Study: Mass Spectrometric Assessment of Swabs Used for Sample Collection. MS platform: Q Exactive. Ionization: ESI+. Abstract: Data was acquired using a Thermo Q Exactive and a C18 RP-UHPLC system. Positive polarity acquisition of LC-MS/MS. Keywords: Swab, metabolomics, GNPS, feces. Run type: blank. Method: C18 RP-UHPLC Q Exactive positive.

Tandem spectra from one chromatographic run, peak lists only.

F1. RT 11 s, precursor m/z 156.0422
```
113.964 | 100;
156.042 | 89;
72.937 | 71;
131.974 | 56;
90.948 | 30;
74.097 | 17;
132.960 | 15;
130.063 | 11;
115.964 | 10;
108.958 | 8;
140.047 | 4;
150.969 | 4;
95.049 | 3;
56.965 | 3;
141.959 | 3;
114.966 | 3;
73.938 | 2;
74.938 | 2
```

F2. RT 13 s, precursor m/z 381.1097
```
219.083 | 100;
159.051 | 21;
291.104 | 16;
177.061 | 6;
261.094 | 6;
231.783 | 4;
151.934 | 4;
331.661 | 4;
231.205 | 4;
51.072 | 3
```

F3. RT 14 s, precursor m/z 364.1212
```
203.053 | 100;
185.042 | 49
```

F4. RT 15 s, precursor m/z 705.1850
```
543.133 | 100;
705.187 | 80;
423.082 | 51;
485.303 | 22;
363.060 | 16;
200.975 | 14;
544.131 | 7;
543.058 | 6;
365.106 | 6;
486.308 | 5;
557.053 | 4;
527.159 | 4;
491.356 | 4;
604.185 | 4
```

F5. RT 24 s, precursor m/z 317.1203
```
317.120 | 100;
203.053 | 61;
70.065 | 9;
214.962 | 5;
112.087 | 2;
72.081 | 2;
98.975 | 2;
97.028 | 2;
274.970 | 2;
205.038 | 2;
81.034 | 2;
298.165 | 2;
113.070 | 1;
177.006 | 1;
130.050 | 1;
137.059 | 1;
204.056 | 1;
174.992 | 1;
175.120 | 1;
227.090 | 1;
124.076 | 1
```

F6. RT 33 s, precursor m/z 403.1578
```
403.158 | 100;
223.095 | 12;
70.066 | 11;
203.053 | 5;
193.884 | 3
```

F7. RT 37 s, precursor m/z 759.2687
```
413.144 | 100;
369.115 | 14;
414.145 | 11;
207.063 | 8;
715.892 | 7;
189.105 | 7;
285.775 | 7;
413.098 | 7;
122.891 | 6;
128.829 | 5;
76.957 | 5
```

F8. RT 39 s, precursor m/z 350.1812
```
218.104 | 100;
266.138 | 51;
218.068 | 22;
332.170 | 17;
254.139 | 8;
296.148 | 8;
314.159 | 7;
267.137 | 6;
214.144 | 5;
85.028 | 5;
70.065 | 4;
279.291 | 3;
121.141 | 3;
98.040 | 3;
56.913 | 3;
59.960 | 3
```

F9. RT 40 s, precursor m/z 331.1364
```
331.136 | 100;
203.053 | 13;
123.044 | 13;
266.140 | 10;
179.034 | 10;
86.097 | 7;
187.028 | 7;
287.115 | 7;
151.038 | 7;
296.294 | 6;
178.052 | 6;
136.909 | 5;
114.010 | 5;
59.006 | 5
```

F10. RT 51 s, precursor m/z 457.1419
```
297.032 | 100;
315.042 | 43;
199.064 | 30;
245.070 | 30;
217.074 | 28;
125.096 | 6;
279.025 | 6;
381.121 | 5;
143.107 | 4;
80.011 | 4;
247.272 | 4;
229.838 | 4;
70.891 | 3;
201.807 | 3;
50.040 | 3
```

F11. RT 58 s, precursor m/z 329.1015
```
205.039 | 100;
299.090 | 92;
231.030 | 62;
70.066 | 57
```

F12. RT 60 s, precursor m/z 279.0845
```
279.085 | 100;
260.119 | 16;
221.081 | 15;
181.050 | 14;
261.072 | 9;
149.023 | 4;
261.119 | 4;
133.065 | 4;
189.056 | 2;
193.086 | 2;
142.087 | 2;
260.163 | 2;
93.070 | 2;
131.163 | 2;
163.010 | 2;
71.947 | 2
```

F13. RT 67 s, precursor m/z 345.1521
```
345.153 | 100;
87.044 | 49;
137.060 | 26;
175.097 | 11;
165.000 | 5;
287.044 | 5;
196.069 | 5;
101.055 | 4
```

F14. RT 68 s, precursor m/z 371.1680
```
371.169 | 100;
237.254 | 6;
240.136 | 6;
291.189 | 6;
220.986 | 5;
89.060 | 5
```

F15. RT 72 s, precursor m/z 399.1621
```
245.010 | 100;
263.021 | 11;
220.272 | 7;
264.155 | 7;
229.040 | 6;
103.884 | 6;
58.889 | 4
```

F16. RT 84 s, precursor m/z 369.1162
```
369.114 | 100;
337.093 | 78;
311.269 | 46;
75.953 | 40
```

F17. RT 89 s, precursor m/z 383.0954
```
383.091 | 100;
111.042 | 11;
221.078 | 10;
325.092 | 9;
168.993 | 7;
114.866 | 6;
59.081 | 6;
54.920 | 6
```

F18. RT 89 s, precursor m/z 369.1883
```
369.190 | 100;
255.031 | 35;
264.060 | 15;
257.070 | 10;
337.088 | 9
```

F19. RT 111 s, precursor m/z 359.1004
```
217.039 | 100;
235.049 | 40;
199.028 | 25;
359.101 | 20;
233.011 | 7;
218.042 | 4;
254.175 | 4
```

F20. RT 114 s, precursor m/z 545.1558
```
217.039 | 100;
235.049 | 36;
199.028 | 34;
545.154 | 21;
137.060 | 4;
218.041 | 2;
259.049 | 2;
368.080 | 2;
383.101 | 2
```

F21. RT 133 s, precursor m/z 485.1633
```
485.162 | 100;
455.151 | 20;
185.042 | 10;
102.091 | 7;
113.021 | 7;
259.078 | 3;
95.010 | 3;
324.725 | 2;
270.316 | 2;
218.998 | 2;
84.018 | 2;
96.017 | 2;
218.055 | 2;
188.122 | 2
```

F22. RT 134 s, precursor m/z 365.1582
```
365.155 | 100;
347.168 | 24;
233.070 | 11;
207.054 | 8;
321.122 | 7;
277.096 | 6;
251.080 | 6;
163.028 | 5;
189.043 | 4;
348.172 | 1;
119.001 | 1;
70.065 | 1;
229.073 | 1;
344.160 | 1;
238.802 | 1;
81.070 | 1
```

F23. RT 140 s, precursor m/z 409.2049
```
409.206 | 100;
391.194 | 80;
278.161 | 28;
392.198 | 6;
136.062 | 2
```

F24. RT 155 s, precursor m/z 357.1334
```
273.076 | 100;
357.136 | 52;
339.122 | 19;
183.029 | 16;
255.066 | 14;
123.044 | 12;
70.066 | 11;
257.081 | 10;
339.178 | 10;
297.112 | 9;
274.079 | 8;
139.039 | 8;
131.049 | 7;
117.070 | 6;
325.108 | 6;
311.128 | 6;
151.039 | 6;
281.081 | 6;
181.051 | 5;
167.071 | 4;
165.055 | 3;
141.070 | 3
```

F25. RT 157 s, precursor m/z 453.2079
```
453.209 | 100;
137.060 | 20;
435.220 | 14;
138.063 | 7;
181.049 | 5;
233.069 | 5;
394.214 | 2;
70.065 | 2;
123.043 | 2;
320.166 | 2;
271.094 | 2;
163.027 | 2;
167.070 | 2;
272.098 | 2;
298.114 | 1;
155.070 | 1;
121.064 | 1;
184.073 | 1;
234.992 | 1;
286.116 | 1;
321.171 | 1;
135.043 | 1
```

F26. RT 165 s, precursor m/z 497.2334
```
438.240 | 100;
479.249 | 37;
439.242 | 25;
181.050 | 21;
437.237 | 18;
151.039 | 18;
70.065 | 7;
167.070 | 5;
137.060 | 5;
123.044 | 5;
451.940 | 5;
251.778 | 5;
407.171 | 4;
431.353 | 4;
308.062 | 4;
316.091 | 4;
77.893 | 4
```

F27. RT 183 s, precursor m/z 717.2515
```
325.105 | 100;
175.037 | 51;
415.137 | 39;
205.047 | 32;
294.086 | 19;
717.253 | 11;
140.068 | 7;
326.107 | 6;
83.049 | 5;
699.376 | 5;
81.034 | 4;
79.054 | 3;
637.829 | 3;
137.061 | 3;
375.415 | 3;
199.773 | 3;
70.066 | 2;
61.989 | 2
```

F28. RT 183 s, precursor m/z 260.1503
```
260.151 | 100;
135.080 | 8;
201.127 | 7;
172.062 | 7;
151.039 | 7;
157.101 | 4;
171.117 | 4;
147.081 | 4;
95.049 | 4;
95.086 | 4;
71.049 | 4;
137.060 | 4;
93.070 | 4;
159.117 | 4;
109.028 | 4;
161.096 | 4;
119.086 | 4;
107.086 | 3;
160.061 | 3;
155.070 | 3;
111.080 | 3;
99.044 | 3
```

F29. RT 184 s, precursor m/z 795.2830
```
175.037 | 100;
205.047 | 67;
181.050 | 15;
219.063 | 13;
81.034 | 5;
176.040 | 4;
795.277 | 4;
360.717 | 4;
264.064 | 4;
249.073 | 3;
83.049 | 3;
137.060 | 3;
723.000 | 3;
133.101 | 3;
97.065 | 3;
151.039 | 3;
169.139 | 3;
325.246 | 3;
148.153 | 3;
66.059 | 3;
90.917 | 3
```

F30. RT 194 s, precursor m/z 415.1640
```
245.070 | 100;
263.080 | 49;
227.059 | 29;
415.164 | 25;
246.073 | 4;
209.048 | 3;
264.084 | 2;
171.033 | 2
```

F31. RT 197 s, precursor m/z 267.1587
```
209.117 | 100;
125.096 | 84;
267.157 | 75;
249.148 | 70;
99.044 | 46;
191.107 | 37;
123.080 | 34;
189.127 | 33;
207.138 | 29;
231.138 | 28;
167.107 | 26;
149.096 | 23;
111.080 | 21;
69.034 | 21;
125.060 | 20;
141.091 | 19;
101.060 | 17;
109.065 | 15;
107.086 | 14;
163.112 | 14;
97.065 | 14;
171.117 | 13
```

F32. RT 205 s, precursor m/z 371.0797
```
197.012 | 100;
283.026 | 77;
265.016 | 45;
267.054 | 39;
215.023 | 34;
150.984 | 31;
239.000 | 31;
371.080 | 30;
212.985 | 23;
105.034 | 20;
179.002 | 16;
220.990 | 12;
285.064 | 10;
194.974 | 6;
284.029 | 5;
177.000 | 4;
56.965 | 4;
105.070 | 3;
81.034 | 3;
182.974 | 3;
198.016 | 3;
149.060 | 3
```

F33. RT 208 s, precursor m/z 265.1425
```
265.142 | 100;
247.133 | 14;
205.123 | 12;
99.044 | 9;
187.112 | 6;
119.086 | 4;
159.117 | 4;
193.086 | 4;
147.080 | 4;
207.102 | 4;
95.049 | 4;
121.065 | 4;
109.065 | 4;
229.122 | 4;
111.044 | 4;
161.096 | 3;
223.132 | 3;
145.101 | 3;
165.091 | 3;
105.070 | 3;
135.080 | 3;
175.076 | 3
```

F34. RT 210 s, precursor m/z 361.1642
```
181.086 | 100;
189.091 | 79;
167.070 | 69;
361.163 | 51;
161.060 | 29;
285.112 | 27;
107.049 | 20;
151.076 | 20;
163.075 | 20;
157.065 | 18;
257.117 | 18;
121.065 | 17;
225.091 | 15;
137.060 | 15;
315.122 | 14;
253.086 | 12;
165.091 | 12;
153.055 | 12;
129.070 | 11;
283.096 | 11;
207.101 | 11;
177.091 | 10
```

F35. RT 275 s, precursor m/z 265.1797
```
265.182 | 100;
211.133 | 88;
139.076 | 82;
81.070 | 69;
95.086 | 61;
67.055 | 42;
153.091 | 41;
93.070 | 36;
109.101 | 35;
247.170 | 33;
95.049 | 31;
107.086 | 30;
121.101 | 30;
119.086 | 28;
99.044 | 27;
133.101 | 25;
247.132 | 25;
131.085 | 25;
147.081 | 24;
137.097 | 24;
123.081 | 24;
79.054 | 24
```

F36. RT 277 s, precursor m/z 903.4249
```
471.191 | 100;
245.070 | 28;
301.096 | 23;
263.081 | 17;
472.197 | 10;
283.085 | 8;
227.059 | 8;
81.034 | 7;
95.049 | 4;
319.107 | 4;
83.049 | 3;
79.055 | 3;
131.086 | 3
```

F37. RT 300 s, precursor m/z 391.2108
```
391.209 | 100;
95.086 | 18;
109.101 | 16;
109.065 | 15;
233.115 | 15;
107.086 | 15;
81.070 | 15;
123.081 | 14;
119.086 | 14;
133.101 | 14;
121.101 | 14;
149.096 | 13;
149.023 | 12;
71.086 | 12;
135.080 | 12;
95.049 | 12;
99.044 | 12;
165.092 | 11;
373.239 | 10;
99.081 | 10;
125.097 | 10;
93.070 | 7
```

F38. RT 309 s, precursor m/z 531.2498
```
219.054 | 100;
303.111 | 61;
201.044 | 26;
321.122 | 23;
457.175 | 16;
207.054 | 16;
237.064 | 11;
275.116 | 7;
429.182 | 6;
189.043 | 5;
285.100 | 5;
401.111 | 4;
161.049 | 4;
220.058 | 4;
304.115 | 4;
95.086 | 4;
261.102 | 3;
373.118 | 3;
99.044 | 3;
93.070 | 3;
121.101 | 2;
458.180 | 2
```

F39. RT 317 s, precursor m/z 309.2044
```
309.203 | 100;
291.195 | 51;
137.060 | 18;
95.086 | 15;
162.068 | 14;
81.070 | 13;
133.065 | 12;
109.101 | 12;
71.086 | 11;
107.049 | 10;
119.086 | 10;
93.070 | 10;
121.101 | 9;
67.055 | 9;
105.070 | 9;
165.091 | 8;
235.076 | 8;
161.060 | 8;
123.080 | 7;
273.185 | 7;
147.080 | 7;
107.085 | 6
```

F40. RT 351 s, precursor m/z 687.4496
```
371.189 | 100;
389.199 | 60;
353.178 | 23;
335.167 | 15;
372.192 | 14;
390.201 | 9;
351.162 | 8;
245.047 | 6;
391.200 | 5;
369.171 | 5;
354.184 | 4;
373.191 | 3;
125.096 | 3;
229.052 | 3;
333.152 | 3;
412.216 | 3;
107.086 | 2;
83.086 | 2;
336.169 | 2;
69.070 | 2;
388.204 | 2
```

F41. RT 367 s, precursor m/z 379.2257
```
175.016 | 100;
249.089 | 28;
193.026 | 25;
305.151 | 5;
176.020 | 4;
323.163 | 4;
55.018 | 3;
57.070 | 2;
95.086 | 2;
89.060 | 2
```

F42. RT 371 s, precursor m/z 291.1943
```
193.122 | 100;
291.194 | 70;
81.070 | 23;
151.076 | 15;
71.086 | 9;
273.185 | 8;
95.086 | 7;
93.070 | 6;
99.081 | 6;
107.086 | 6;
79.054 | 5;
194.126 | 5;
131.086 | 5;
121.101 | 5;
119.086 | 5;
163.112 | 5;
67.055 | 5;
59.050 | 5;
109.101 | 5;
133.101 | 4;
55.055 | 4;
105.070 | 4
```

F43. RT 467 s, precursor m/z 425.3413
```
425.345 | 100;
57.070 | 41;
95.086 | 41;
81.070 | 41;
71.086 | 36;
69.070 | 34;
85.101 | 32;
379.337 | 31;
109.101 | 28;
239.180 | 27;
199.148 | 26;
197.132 | 26;
185.132 | 25;
285.184 | 24;
107.086 | 24;
133.101 | 23;
145.101 | 22;
83.086 | 22;
97.101 | 22;
121.101 | 21;
161.133 | 20;
93.070 | 19
```

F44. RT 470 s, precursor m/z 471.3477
```
411.326 | 100;
471.343 | 52;
369.316 | 40;
161.133 | 19;
95.086 | 18;
191.179 | 14;
412.329 | 13;
109.101 | 10;
81.070 | 10;
121.101 | 10;
453.338 | 10;
351.305 | 9;
123.117 | 9;
107.086 | 9;
147.117 | 9;
135.117 | 8;
57.070 | 7;
69.070 | 7;
271.206 | 7;
435.327 | 6;
393.315 | 6;
137.133 | 6
```

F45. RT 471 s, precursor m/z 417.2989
```
417.297 | 100;
111.081 | 54;
207.174 | 14;
95.086 | 12;
81.070 | 11;
133.101 | 8;
135.117 | 8;
109.101 | 7;
69.070 | 7;
57.070 | 7;
121.101 | 7;
83.086 | 6;
123.080 | 6;
119.085 | 6;
107.086 | 5;
189.164 | 5;
399.325 | 5;
147.117 | 4;
105.070 | 4;
153.054 | 4;
113.023 | 4;
97.101 | 4
```

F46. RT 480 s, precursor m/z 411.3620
```
411.367 | 100;
95.086 | 48;
81.070 | 39;
175.112 | 33;
393.354 | 33;
69.070 | 30;
157.101 | 29;
109.101 | 27;
159.117 | 25;
145.101 | 25;
147.117 | 22;
71.086 | 22;
133.101 | 22;
107.086 | 21;
83.086 | 20;
161.133 | 20;
97.101 | 19;
57.070 | 18;
135.117 | 18;
119.086 | 18;
123.117 | 18;
121.101 | 16
```

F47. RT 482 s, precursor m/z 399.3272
```
399.323 | 100;
95.086 | 40;
81.070 | 36;
109.101 | 30;
107.086 | 24;
71.086 | 23;
57.070 | 23;
83.086 | 23;
69.070 | 22;
147.117 | 21;
119.086 | 18;
121.101 | 18;
93.070 | 17;
135.117 | 16;
161.133 | 14;
97.101 | 14;
133.101 | 14;
67.055 | 13;
123.117 | 12;
145.102 | 12;
159.117 | 12;
149.132 | 12
```

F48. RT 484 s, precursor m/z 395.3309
```
159.117 | 100;
95.086 | 92;
81.070 | 89;
145.101 | 85;
133.101 | 78;
57.070 | 57;
109.101 | 56;
147.117 | 56;
83.086 | 53;
69.070 | 48;
107.086 | 48;
121.101 | 45;
93.070 | 41;
97.101 | 39;
135.117 | 37;
157.101 | 35;
105.070 | 35;
85.101 | 35;
123.117 | 35;
173.133 | 34;
255.174 | 33;
71.086 | 32
```

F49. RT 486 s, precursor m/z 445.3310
```
445.329 | 100;
95.086 | 47;
211.097 | 42;
81.070 | 29;
71.086 | 29;
69.070 | 24;
109.102 | 24;
141.055 | 23;
107.086 | 23;
57.070 | 22;
135.117 | 21;
83.086 | 20;
121.101 | 18;
85.101 | 17;
123.117 | 15;
97.101 | 15;
149.133 | 14;
111.117 | 13;
119.085 | 13;
93.070 | 12;
133.101 | 12;
145.101 | 12
```

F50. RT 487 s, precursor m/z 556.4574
```
60.045 | 100;
154.087 | 79;
556.462 | 76;
57.070 | 59;
538.446 | 50;
172.096 | 48;
81.070 | 45;
95.086 | 41;
137.060 | 34;
87.044 | 34;
109.101 | 32;
71.086 | 30;
109.065 | 28;
136.076 | 27;
190.107 | 25;
142.086 | 25;
67.055 | 24;
83.086 | 24;
95.049 | 13;
125.097 | 13;
97.101 | 13;
85.101 | 12
```

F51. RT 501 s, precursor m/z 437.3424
```
437.338 | 100;
95.086 | 41;
81.070 | 35;
109.101 | 33;
121.101 | 26;
69.070 | 22;
57.070 | 21;
107.086 | 21;
123.117 | 21;
135.117 | 20;
149.133 | 18;
83.086 | 18;
119.086 | 16;
93.070 | 16;
419.333 | 16;
67.055 | 14;
135.080 | 13;
59.050 | 9;
147.117 | 9;
159.117 | 8;
97.101 | 8;
157.101 | 7
```

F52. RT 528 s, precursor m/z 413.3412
```
95.086 | 100;
81.070 | 99;
135.117 | 81;
69.070 | 58;
275.273 | 56;
159.117 | 52;
71.086 | 51;
107.086 | 50;
83.086 | 48;
109.101 | 45;
147.117 | 45;
57.070 | 44;
121.101 | 40;
97.101 | 40;
163.148 | 39;
145.101 | 37;
367.335 | 37;
123.117 | 37;
85.101 | 36;
93.070 | 30;
133.102 | 28;
161.133 | 28
```

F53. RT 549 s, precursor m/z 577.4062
```
577.407 | 100;
69.070 | 13;
71.086 | 13;
109.101 | 13;
57.070 | 11;
95.086 | 11;
67.055 | 9;
121.101 | 9;
121.065 | 9;
93.070 | 8;
566.178 | 7;
147.117 | 7;
285.181 | 7;
81.070 | 7;
265.120 | 7;
135.117 | 7;
149.132 | 7;
89.060 | 6
```

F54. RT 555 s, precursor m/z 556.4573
```
154.086 | 100;
60.045 | 68;
556.454 | 65;
172.097 | 42;
137.060 | 32;
136.076 | 26;
142.087 | 23;
81.070 | 13;
538.448 | 11;
87.044 | 8;
95.049 | 8;
257.129 | 7;
97.065 | 7;
440.057 | 7;
92.075 | 7;
209.890 | 7;
310.993 | 7;
190.107 | 7;
82.065 | 6;
84.075 | 6;
172.163 | 6;
67.055 | 6
```

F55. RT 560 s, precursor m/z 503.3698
```
503.374 | 100;
219.099 | 60;
59.050 | 31;
251.047 | 8
```
